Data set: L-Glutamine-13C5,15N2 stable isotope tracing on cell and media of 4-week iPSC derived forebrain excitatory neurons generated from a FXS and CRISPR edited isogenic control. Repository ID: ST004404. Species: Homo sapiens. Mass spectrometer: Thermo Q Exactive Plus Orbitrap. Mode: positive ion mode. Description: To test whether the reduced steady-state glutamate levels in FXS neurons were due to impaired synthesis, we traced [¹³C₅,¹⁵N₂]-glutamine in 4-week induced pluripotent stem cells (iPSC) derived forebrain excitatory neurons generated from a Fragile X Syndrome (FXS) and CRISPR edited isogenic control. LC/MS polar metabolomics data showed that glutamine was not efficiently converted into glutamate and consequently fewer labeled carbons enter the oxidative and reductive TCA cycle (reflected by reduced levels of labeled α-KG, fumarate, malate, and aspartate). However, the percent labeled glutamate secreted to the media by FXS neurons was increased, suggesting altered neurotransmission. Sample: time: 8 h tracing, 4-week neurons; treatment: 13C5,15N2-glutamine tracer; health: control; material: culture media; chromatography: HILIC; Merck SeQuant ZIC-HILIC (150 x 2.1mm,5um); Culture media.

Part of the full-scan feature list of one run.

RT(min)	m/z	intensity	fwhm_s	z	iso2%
12.15	198.113	1.6e5	33	-	-
12.15	106.029	1.0e5	19	-	-
12.15	280.984	5.9e4	54	-	-
12.15	72.083	5.7e4	12	-	-
12.17	131.086	2.6e5	220	-	-
12.17	255.097	1.5e5	29	-	-
12.17	417.377	1.4e5	78	-	-
12.17	200.238	6.0e4	12	-	-
12.20	137.124	4.0e5	24	-	-
12.20	139.086	3.7e5	43	-	-
12.20	137.020	3.4e5	12	-	-
12.20	137.089	2.9e5	20	-	-
12.20	133.076	2.0e5	22	-	-
12.20	167.082	1.4e5	233	-	-
12.20	119.061	1.1e5	23	-	-
12.20	120.973	9.2e4	30	-	-
12.20	122.060	8.7e4	48	-	-
12.20	290.269	7.8e4	20	-	-
12.20	330.073	7.5e4	90	-	-
12.20	113.060	6.4e4	13	-	-
12.20	115.070	6.1e4	96	-	-
12.20	708.511	5.5e4	27	-	-
12.22	131.118	7.6e5	55	-	-
12.22	233.150	5.2e5	20	-	-
12.22	234.134	2.2e5	20	-	-
12.22	137.051	1.2e5	12	-	-
12.22	278.248	1.2e5	99	-	-
12.22	137.099	1.1e5	12	-	-
12.22	198.124	1.1e5	56	-	-
12.22	260.072	8.2e4	17	-	-
12.25	70.066	5.8e5	26	-	-
12.25	160.076	5.6e5	48	-	-
12.25	137.083	5.1e5	10	-	-
12.25	347.142	1.2e5	17	-	-
12.25	108.045	8.3e4	78	-	-
12.25	82.014	7.5e4	96	-	-
12.25	179.118	6.3e4	39	-	-
12.25	429.037	5.8e4	10	-	-
12.27	215.139	1.5e5	32	-	-
12.27	160.181	7.7e4	69	-	-
12.27	154.098	7.0e4	41	-	-
12.27	314.269	6.8e4	12	-	-
12.27	147.076	6.8e4	55	-	-
12.27	75.094	6.4e4	10	-	-
12.29	325.160	4.9e5	22	1	-
12.29	487.213	1.5e5	12	-	-
12.29	464.018	9.9e4	12	-	-
12.29	186.124	8.1e4	71	-	-
12.29	259.190	7.5e4	13	-	-
12.29	89.055	7.1e4	36	-	-
12.29	172.112	7.0e4	49	-	-
12.29	114.105	6.5e4	100	-	-
12.29	216.123	6.4e4	23	-	-
12.29	279.101	6.3e4	64	-	-
12.29	208.170	6.2e4	251	-	-
12.29	130.123	5.0e4	46	-	-
12.32	416.373	3.9e5	408	-	-
12.32	212.212	7.2e4	87	-	-
12.32	209.190	5.9e4	14	-	-
12.32	203.184	5.8e4	14	-	-
12.32	211.108	5.5e4	12	-	-
12.34	172.116	1.9e5	268	-	-
12.34	136.064	1.1e5	29	-	-
12.34	400.244	9.9e4	26	-	-
12.34	213.094	9.4e4	58	-	-
12.34	186.961	7.9e4	250	-	-
12.34	286.310	7.5e4	131	-	-
12.34	367.044	7.2e4	19	-	-
12.34	121.076	6.5e4	36	-	-
12.34	155.107	6.0e4	12	-	-
12.37	247.178	1.0e5	17	-	-
12.37	301.147	9.4e4	25	-	-
12.37	486.000	7.1e4	14	-	-
12.37	167.118	6.9e4	38	-	-
12.37	709.092	6.7e4	14	-	-
12.37	191.180	5.6e4	61	-	-
12.37	133.101	4.6e4	39	-	-
12.39	194.085	3.7e5	191	-	-
12.39	159.077	6.9e4	20	-	-
12.39	254.175	6.4e4	103	-	-
12.39	310.216	6.2e4	35	-	-
12.39	129.055	5.5e4	25	-	-
12.39	182.093	4.8e4	14	-	-
12.39	167.107	4.6e4	9	-	-
12.39	106.052	4.2e4	16	-	-
12.41	349.076	1.3e5	12	-	-
12.41	220.133	1.1e5	238	-	-
12.41	565.167	7.3e4	10	-	-
12.41	257.153	7.1e4	23	-	-
12.41	269.169	6.1e4	14	-	-
12.41	201.160	5.4e4	71	-	-
12.41	186.149	5.0e4	10	-	-
12.41	185.184	5.0e4	12	-	-
12.41	212.165	4.9e4	12	-	-
12.44	276.071	4.5e5	14	-	-
12.44	327.094	2.7e5	13	1	-
12.44	687.112	2.5e5	13	1	-
12.44	130.050	1.6e5	23	-	-
12.44	147.107	1.4e5	9	-	-
12.44	326.091	1.3e5	9	-	-
